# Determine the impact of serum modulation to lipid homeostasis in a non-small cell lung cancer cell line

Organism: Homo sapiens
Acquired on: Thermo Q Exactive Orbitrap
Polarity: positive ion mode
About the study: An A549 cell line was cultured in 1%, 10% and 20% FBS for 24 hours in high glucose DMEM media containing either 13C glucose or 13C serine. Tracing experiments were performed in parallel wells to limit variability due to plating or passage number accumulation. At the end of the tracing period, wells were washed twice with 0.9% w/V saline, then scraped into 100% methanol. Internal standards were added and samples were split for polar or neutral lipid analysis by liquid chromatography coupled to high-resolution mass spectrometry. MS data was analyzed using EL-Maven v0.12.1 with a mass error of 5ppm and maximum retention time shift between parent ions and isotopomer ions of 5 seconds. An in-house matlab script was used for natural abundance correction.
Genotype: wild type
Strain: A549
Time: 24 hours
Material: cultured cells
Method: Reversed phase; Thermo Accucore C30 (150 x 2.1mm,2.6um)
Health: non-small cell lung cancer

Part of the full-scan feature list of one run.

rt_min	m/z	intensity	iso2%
18.71	781.596	6.1e5	77
18.71	696.649	5.1e5	-
18.71	777.583	4.5e5	-
18.71	744.206	3.5e5	49
18.71	768.554	2.7e7	19
18.71	771.564	5.8e6	27
18.71	790.535	2.8e6	17
18.71	627.533	1.1e6	14
18.71	812.517	6.8e5	-
18.71	780.592	6.7e5	-
18.71	779.590	6.4e5	-
18.71	793.545	5.2e5	41
18.71	776.579	5.2e5	-
18.71	794.569	4.7e5	-
18.72	817.632	1.0e6	-
18.72	738.543	6.7e5	22
18.72	751.595	6.0e5	-
18.72	778.586	5.3e5	-
18.72	741.553	4.8e5	18
18.73	815.622	1.7e6	-
18.73	748.585	7.0e5	19
18.73	732.589	7.0e5	-
18.74	521.503	6.0e5	-
18.76	829.647	1.2e6	15
18.76	738.624	1.1e6	11
18.76	1040.334	3.5e5	77
18.77	764.638	9.9e5	16
18.80	580.495	4.2e5	-
18.81	575.540	5.4e5	-
18.84	537.535	2.9e6	5
18.84	582.592	3.4e5	-
18.87	1294.363	1.1e6	-
18.87	752.560	4.2e5	23
18.90	726.543	6.5e5	25
18.91	537.395	2.6e6	-
18.91	729.553	2.9e5	-
18.92	532.439	5.2e6	4
18.92	515.413	2.2e6	4
18.92	560.471	1.9e6	4
18.92	553.369	3.7e5	-
18.94	776.558	1.2e6	12
18.95	779.569	6.8e5	33
18.95	786.251	5.1e5	-
18.95	787.253	4.3e5	25
18.95	785.636	4.0e5	-
18.97	758.222	5.7e7	62
18.97	800.616	1.1e6	31
18.97	503.107	3.8e5	-
18.97	838.632	3.2e5	51
18.97	783.630	3.1e5	-
18.97	784.633	3.1e5	-
18.98	779.631	4.4e6	10
18.98	774.600	3.8e6	18
18.98	777.610	3.5e6	-
18.98	718.575	2.3e6	11
18.98	812.616	2.0e6	-
18.98	803.626	1.1e6	44
18.98	787.642	3.9e5	-
18.98	730.615	3.3e5	-
19.00	726.601	4.5e5	106
19.00	724.594	3.3e5	-
19.01	841.641	3.0e5	-
19.02	737.585	7.4e5	-
19.02	735.563	3.1e5	-
19.03	744.591	7.4e6	-
19.03	733.557	3.0e5	-
19.04	770.605	2.0e6	9
19.04	877.321	6.4e5	-
19.04	860.295	4.9e5	-
19.04	905.352	3.3e5	-
19.05	724.525	7.3e5	-
19.05	770.570	4.2e5	-
19.05	766.571	3.4e5	-
19.06	702.543	5.0e6	11
19.06	705.553	1.3e6	19
19.10	728.559	1.2e6	-
19.10	794.606	1.2e6	-
19.10	731.569	3.8e5	-
19.13	522.597	5.2e5	-
19.13	698.255	5.1e5	29
19.14	752.560	8.1e6	12
19.14	755.570	4.1e6	24
19.15	774.541	1.1e6	12
19.15	777.550	5.3e5	30
19.15	731.628	3.9e5	-
19.15	796.522	3.4e5	-
19.16	759.649	6.4e5	-
19.16	723.601	5.8e5	23
19.16	758.646	3.5e5	-
19.17	720.591	1.6e6	11
19.17	755.636	6.0e5	-
19.18	1369.383	1.0e6	77
19.18	768.588	4.6e5	-
19.19	746.606	9.9e6	12
19.19	749.616	3.3e6	18
19.19	1368.382	7.6e5	-
19.19	757.643	7.6e5	-
19.19	733.634	3.7e5	-
19.19	753.629	3.5e5	-
19.20	772.621	2.5e6	-
